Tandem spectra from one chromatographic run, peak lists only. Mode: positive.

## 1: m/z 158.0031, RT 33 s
125.0027 : 100
106.9921 : 63
97.0077 : 37
78.9973 : 12
116.9619 : 11
134.9725 : 8
75.9357 : 4

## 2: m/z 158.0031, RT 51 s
125.0027 : 100
106.9921 : 62
97.0078 : 37
78.9973 : 13
84.9599 : 6
111.9685 : 5

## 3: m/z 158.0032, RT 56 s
125.0027 : 100
106.9921 : 62
97.0078 : 36
78.9973 : 12
158.0033 : 3

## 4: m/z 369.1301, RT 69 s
369.1304 : 100
351.1187 : 84
351.0789 : 31
333.1046 : 30
323.1224 : 24
305.1125 : 11
305.0691 : 10
352.1057 : 10
323.0846 : 10
287.0931 : 8
334.0953 : 8
307.1286 : 7
306.1002 : 7
351.1570 : 7
333.0650 : 7
325.1400 : 7
324.1119 : 6
261.0863 : 6
262.1100 : 6
277.0771 : 6
191.1060 : 6
123.0438 : 5
307.0920 : 5
147.0805 : 5
243.0620 : 5
171.0809 : 5
289.0812 : 5
279.0984 : 5
219.0679 : 5
187.0750 : 5
178.0499 : 5
233.0851 : 5
287.0583 : 4
95.0043 : 4

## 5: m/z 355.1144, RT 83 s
337.1020 : 100
355.1104 : 95
309.1051 : 42
337.1392 : 40
291.0947 : 38
319.0883 : 35
91.0574 : 32
248.0923 : 31
245.0806 : 17
230.0813 : 17
319.1269 : 15
110.0598 : 12
217.0865 : 12
293.1138 : 12
285.0092 : 11
227.0704 : 10
264.0859 : 10
263.0557 : 10
338.0866 : 10
320.0772 : 10
265.1174 : 9
255.1028 : 9
191.0708 : 9
295.0896 : 9
187.0757 : 9
95.0491 : 8
148.0751 : 7
189.0911 : 7
273.0812 : 7

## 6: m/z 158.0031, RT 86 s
125.0027 : 100
106.9921 : 62
97.0078 : 36
78.9973 : 12
158.0030 : 3

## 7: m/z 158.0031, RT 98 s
125.0027 : 100
106.9921 : 62
97.0078 : 36
78.9973 : 13
158.0035 : 3

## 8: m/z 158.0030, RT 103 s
125.0027 : 100
106.9921 : 62
97.0078 : 34
78.9973 : 11
112.0759 : 4
158.0034 : 4
126.0440 : 3
140.0707 : 3

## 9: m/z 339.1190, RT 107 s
339.1169 : 100
321.1068 : 74
293.1113 : 28
321.1451 : 27
303.0945 : 22
275.1007 : 10
276.0869 : 10
229.0870 : 8
304.1197 : 8
145.1020 : 7
322.0946 : 7
175.0749 : 6
188.1084 : 6
304.0826 : 6
159.0801 : 6
206.0818 : 6
219.0654 : 6
232.0976 : 6
293.1485 : 6
247.1054 : 6
249.1227 : 6
215.0709 : 6
176.1075 : 6
307.2461 : 5
123.8627 : 5
110.8961 : 5
88.9622 : 4

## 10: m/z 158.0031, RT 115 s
125.0027 : 100
106.9921 : 60
97.0078 : 36
78.9973 : 11
112.0759 : 7
140.0707 : 4

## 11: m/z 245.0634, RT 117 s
245.0635 : 100
187.0587 : 2
153.0549 : 2
181.0863 : 1
142.0500 : 1
181.0499 : 1
111.0443 : 1
163.0396 : 1
167.0704 : 1
119.0860 : 1
122.0966 : 1
199.0590 : 1
163.0760 : 1
185.0436 : 1
140.1075 : 1
109.0651 : 1
164.0719 : 1
86.0965 : 1
135.0807 : 1
110.0603 : 1

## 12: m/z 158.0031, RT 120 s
125.0028 : 100
106.9922 : 59
97.0079 : 35
78.9974 : 10
112.0758 : 3
102.0915 : 3
158.0033 : 3

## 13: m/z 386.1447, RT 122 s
261.1310 : 100
351.1108 : 37
368.0969 : 14
369.1229 : 13
351.0714 : 12
333.0982 : 11
304.0838 : 11
322.0948 : 10
350.0885 : 10
254.0996 : 9
305.1036 : 9
340.1027 : 9
368.1378 : 9
332.0796 : 9
138.0550 : 8
333.0625 : 8
305.1378 : 7
338.0349 : 7
304.1186 : 6

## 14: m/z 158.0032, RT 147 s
125.0028 : 100
106.9922 : 61
97.0078 : 37
78.9974 : 12
158.0035 : 3
102.0914 : 3

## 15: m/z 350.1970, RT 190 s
350.1984 : 100
332.1890 : 9
332.1172 : 6
286.1104 : 2
332.1532 : 2
315.1064 : 2
304.1193 : 2
269.1027 : 2
297.0959 : 2
333.1429 : 2
306.2098 : 2
287.1124 : 1
306.0948 : 1
272.0933 : 1
261.1229 : 1
161.1381 : 1
137.0618 : 1
124.1128 : 1

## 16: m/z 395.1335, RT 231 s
395.1287 : 100
377.1221 : 52
331.1181 : 43
359.1128 : 31
313.1069 : 22
349.1306 : 22
377.1639 : 21
285.1129 : 21
257.1168 : 19
331.1548 : 19
213.0912 : 19
239.1070 : 18
201.0908 : 18
359.1515 : 18
241.1226 : 17
269.1176 : 16
271.0968 : 16
303.1210 : 13
211.1120 : 10
341.1026 : 10
225.0910 : 9
313.1423 : 9
125.0599 : 9
109.0649 : 9
135.0807 : 8
229.1220 : 8
169.1012 : 8
243.0652 : 8
287.1293 : 8
203.1073 : 8
243.1375 : 8
253.1234 : 8
315.1229 : 8
227.1067 : 8
257.0818 : 7
195.1174 : 7

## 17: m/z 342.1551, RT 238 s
117.0549 : 100
282.1332 : 89
80.0498 : 82
98.0603 : 51
307.1179 : 43
325.1274 : 40
103.0394 : 30
261.1130 : 28
324.1472 : 26
210.1126 : 24
158.0817 : 22
324.1090 : 21
160.0761 : 20
289.1071 : 18
279.1230 : 17
250.1078 : 17
233.1187 : 16
184.0604 : 15
215.1078 : 15
307.1529 : 14
306.1028 : 11
306.1366 : 10
140.0704 : 9
125.0600 : 9
296.1140 : 9
118.0651 : 9
243.1026 : 9
143.0710 : 8
97.0652 : 8
132.0812 : 8
111.0443 : 8
147.0808 : 8
232.1010 : 8
83.0493 : 8
278.1058 : 8
204.1021 : 7

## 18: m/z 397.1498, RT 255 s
397.1443 : 100
333.1338 : 69
361.1284 : 62
379.1399 : 52
315.1229 : 41
227.1070 : 32
241.1228 : 32
287.1283 : 32
343.1188 : 30
245.1167 : 27
333.0972 : 26
297.1122 : 26
305.1381 : 26
273.1122 : 26
351.1473 : 23
231.1019 : 23
269.1173 : 21
217.0858 : 21
255.1012 : 20
361.1675 : 20
203.1071 : 20
229.1231 : 19
157.1014 : 19
189.0909 : 19
213.0918 : 19
315.1590 : 19
217.1234 : 18
243.1022 : 18
343.1530 : 15
287.0943 : 15
199.1121 : 12
247.1323 : 12
145.1012 : 12
271.1344 : 12
315.0881 : 12
333.1671 : 12

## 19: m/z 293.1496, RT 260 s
264.1233 : 100
220.1339 : 87
293.1468 : 69
114.0915 : 66
202.1232 : 53
275.1375 : 43
218.1176 : 16
152.0710 : 15
248.1293 : 14
276.1225 : 12
258.1124 : 12
261.0941 : 11
229.1242 : 11
247.1360 : 10
138.0917 : 10
275.0979 : 10
215.1071 : 9
124.0757 : 9
201.0906 : 8
230.1186 : 8
173.0970 : 8
157.1016 : 8
276.1460 : 6
247.0952 : 6
161.0968 : 5
95.0491 : 5
119.0859 : 5
110.0604 : 5
159.1172 : 5
203.1072 : 5
230.0814 : 5
131.0857 : 4
187.1127 : 4
175.1120 : 4
147.1171 : 4
257.1260 : 4

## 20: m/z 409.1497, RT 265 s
409.1452 : 100
391.1391 : 54
345.1346 : 48
327.1234 : 32
373.1290 : 31
299.1275 : 22
363.1482 : 20
317.1409 : 19
257.1185 : 18
303.1238 : 18
239.1080 : 16
355.1174 : 16
173.0966 : 16
281.1172 : 15
373.1687 : 15
327.1603 : 15
243.1021 : 15
283.1331 : 15
309.1118 : 14
253.1228 : 14
345.0969 : 13
345.1698 : 10
229.1232 : 9
161.0599 : 9
241.1231 : 9
95.0495 : 9
301.1437 : 9
223.1123 : 9
215.1070 : 8
119.0865 : 8
309.1497 : 8
231.1022 : 8
331.1193 : 8
271.1330 : 8
317.1044 : 7
197.1335 : 7

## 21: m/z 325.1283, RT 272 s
325.1264 : 100
307.1185 : 31
215.1076 : 30
261.1121 : 27
279.1216 : 24
243.1023 : 23
233.1178 : 22
289.1077 : 21
201.0918 : 20
173.0966 : 19
289.1429 : 16
307.1557 : 16
177.0915 : 15
161.0963 : 14
219.1025 : 14
187.1121 : 14
191.1069 : 13
217.1231 : 12
159.0811 : 12
189.1276 : 12
261.1490 : 11
159.1170 : 10
265.1083 : 10
171.1174 : 10
247.0966 : 10
175.1120 : 10
95.0495 : 10
199.1120 : 9
135.0806 : 9
203.1069 : 9
145.1016 : 6
205.0862 : 6
189.0909 : 6
271.0964 : 6
149.0967 : 5
263.1298 : 5

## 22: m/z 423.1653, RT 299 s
423.1599 : 100
359.1504 : 55
387.1431 : 47
313.1427 : 46
405.1555 : 45
341.1386 : 38
299.1279 : 34
359.1125 : 25
171.1170 : 23
341.1756 : 20
271.1355 : 19
405.1116 : 17
369.1320 : 15
257.1177 : 15
295.1338 : 15
183.1169 : 14
387.1879 : 14
377.1216 : 13
215.1069 : 13
331.1551 : 13
225.1285 : 13
369.1725 : 12
377.1619 : 12
173.0964 : 12
317.1385 : 12
157.1014 : 12
243.1022 : 12
83.0496 : 12
95.0493 : 11
109.0651 : 11
175.1122 : 11
121.1018 : 11
159.0812 : 11
267.1381 : 11
405.2020 : 11
163.0763 : 11

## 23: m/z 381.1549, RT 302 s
381.1505 : 100
317.1391 : 69
363.1452 : 67
345.1336 : 56
299.1276 : 43
229.1225 : 36
335.1494 : 34
271.1331 : 34
289.1441 : 30
257.1173 : 29
243.1386 : 23
215.1072 : 23
303.1230 : 22
201.0909 : 22
201.1278 : 22
299.1634 : 21
275.1278 : 21
187.1121 : 21
159.1172 : 20
327.1230 : 20
225.1281 : 20
363.1820 : 20
161.0968 : 20
171.1173 : 19
364.1458 : 19
217.1230 : 19
183.1168 : 18
199.1122 : 18
327.1596 : 18
123.0804 : 18
185.0963 : 17
255.1377 : 17
203.1074 : 17
227.1076 : 17
345.1714 : 17
273.1509 : 17

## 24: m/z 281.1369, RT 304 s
281.1359 : 100
263.1282 : 12
217.1226 : 10
235.1332 : 8
207.1385 : 6
175.1120 : 6
203.1064 : 6
246.1424 : 5
245.1166 : 5
228.1317 : 5
151.0743 : 4
189.1272 : 4
157.1012 : 4
161.0965 : 4
235.0954 : 3
129.0912 : 3
147.1176 : 3
191.1064 : 3
109.0649 : 3
221.1176 : 3
171.1174 : 3
93.0702 : 3
245.1543 : 2
126.0994 : 2
135.0804 : 2
175.0752 : 2
145.1012 : 2
189.0909 : 2
177.0913 : 2
173.0961 : 2
193.1220 : 2
147.0803 : 2
121.1013 : 2
217.0871 : 2
163.0759 : 2
219.1373 : 2

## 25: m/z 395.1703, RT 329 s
395.1679 : 100
377.1611 : 75
359.1496 : 60
331.1541 : 46
313.1432 : 42
349.1666 : 34
285.1487 : 28
303.1229 : 24
229.1225 : 23
271.1326 : 22
341.1392 : 21
303.1591 : 20
225.1272 : 20
187.1119 : 20
289.1427 : 19
211.1121 : 19
107.0858 : 19
377.1219 : 18
231.1016 : 18
317.1395 : 17
299.1278 : 12
331.1201 : 12
285.1133 : 11
243.1389 : 11
177.0916 : 11
349.1278 : 11
359.1892 : 11
147.0809 : 11
295.1325 : 10
189.0904 : 10
269.1530 : 10
201.1278 : 10
335.1502 : 10
378.1587 : 10
185.1324 : 10
273.1122 : 10

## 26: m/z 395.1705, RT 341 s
395.1679 : 100
331.1543 : 56
377.1586 : 56
313.1437 : 40
359.1498 : 38
341.1399 : 31
285.1494 : 31
271.1328 : 24
267.1386 : 24
151.0755 : 19
349.1663 : 18
161.0966 : 18
303.1581 : 17
201.1285 : 17
187.1122 : 17
183.1177 : 16
359.1876 : 16
171.1174 : 16
349.1284 : 15
229.1235 : 14
377.1214 : 12
313.1776 : 11
185.0965 : 11
243.1384 : 10
157.1015 : 10
225.1282 : 10
197.1332 : 10
121.0647 : 10
259.1333 : 10
173.0967 : 10
159.1176 : 10
257.1184 : 9
119.0860 : 9
211.1122 : 9
295.1333 : 9
363.1441 : 9

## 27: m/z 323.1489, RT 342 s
323.1473 : 100
305.1382 : 39
259.1336 : 30
277.1440 : 23
305.1742 : 21
231.1387 : 19
131.0706 : 16
217.1233 : 16
287.1281 : 15
241.1225 : 15
171.1172 : 15
175.1126 : 13
213.1281 : 13
159.1173 : 13
203.1068 : 12
145.1022 : 12
287.1643 : 12
133.1014 : 10
107.0858 : 10
157.1015 : 10
199.1117 : 10
245.1546 : 10
149.0972 : 9
165.0912 : 6
189.0912 : 6
105.0702 : 6
163.0757 : 6
159.0810 : 6
111.0805 : 6
101.0601 : 6
215.1432 : 6
231.1014 : 6
83.0495 : 6
143.0860 : 6
245.1168 : 6
235.1323 : 5

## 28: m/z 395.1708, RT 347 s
377.1600 : 100
331.1544 : 86
359.1488 : 61
285.1479 : 55
349.1653 : 44
341.1383 : 42
313.1429 : 41
243.1375 : 38
359.1874 : 37
271.1329 : 35
303.1584 : 30
229.1230 : 29
173.0971 : 28
267.1372 : 25
105.0703 : 25
289.1425 : 18
257.1547 : 18
271.1698 : 18
313.1795 : 17
241.1239 : 16
201.1274 : 16
211.1121 : 16
331.1190 : 16
95.0854 : 15
177.0918 : 15
217.1226 : 15
119.0857 : 15
107.0858 : 14
171.1175 : 14
159.0811 : 14
331.1904 : 14
315.1595 : 14
239.1438 : 14
349.1283 : 14
195.1171 : 13
147.0805 : 13

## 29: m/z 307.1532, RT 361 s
307.1517 : 100
289.1438 : 34
261.1481 : 22
243.1381 : 17
289.1070 : 16
155.1069 : 15
215.1435 : 13
271.1329 : 12
159.1171 : 12
173.1325 : 12
215.1070 : 11
201.1274 : 11
233.1176 : 11
289.1803 : 10
95.0855 : 10
229.1225 : 10
219.1381 : 10
262.1268 : 10
225.1281 : 10
97.0648 : 9
145.1014 : 6
247.1333 : 6
121.1011 : 6
187.1111 : 6
109.0648 : 6
157.1013 : 6
83.0495 : 5
271.1676 : 5
185.1332 : 5
135.0803 : 5
105.0701 : 5
161.1326 : 5
119.0859 : 5
123.0805 : 5
169.1010 : 5
203.1064 : 5

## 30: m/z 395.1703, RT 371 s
377.1593 : 100
359.1483 : 77
313.1427 : 69
331.1541 : 49
349.1671 : 44
341.1395 : 40
313.1802 : 34
271.1327 : 33
359.1895 : 32
285.1493 : 32
377.1997 : 30
299.1291 : 26
303.1590 : 21
171.1172 : 19
109.0649 : 19
331.1898 : 18
107.0858 : 18
227.1426 : 17
335.1504 : 17
317.1374 : 16
83.0493 : 16
267.1376 : 16
157.1012 : 15
243.1385 : 15
105.0701 : 15
123.0808 : 15
257.1539 : 14
257.1165 : 14
173.0963 : 14
299.1606 : 14
295.1313 : 13
197.0965 : 13
187.1111 : 13
363.1399 : 13
161.0959 : 13
211.1107 : 12

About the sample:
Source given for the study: environmental samples
Instrument: Q-Exactive
Study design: Non-targeted LC-MS/MS of dissolved organic matter extracts from seawater at a pier. Runs appear to cover different sample volumes or extraction amounts (100, 500, 1000, 1L1g) with five replicates each plus blanks.
Preparation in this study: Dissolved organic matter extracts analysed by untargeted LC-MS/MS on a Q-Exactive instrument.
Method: Q-Exactive LC-MS/MS
Material: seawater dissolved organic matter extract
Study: DOM Scripps Pier - 02162016
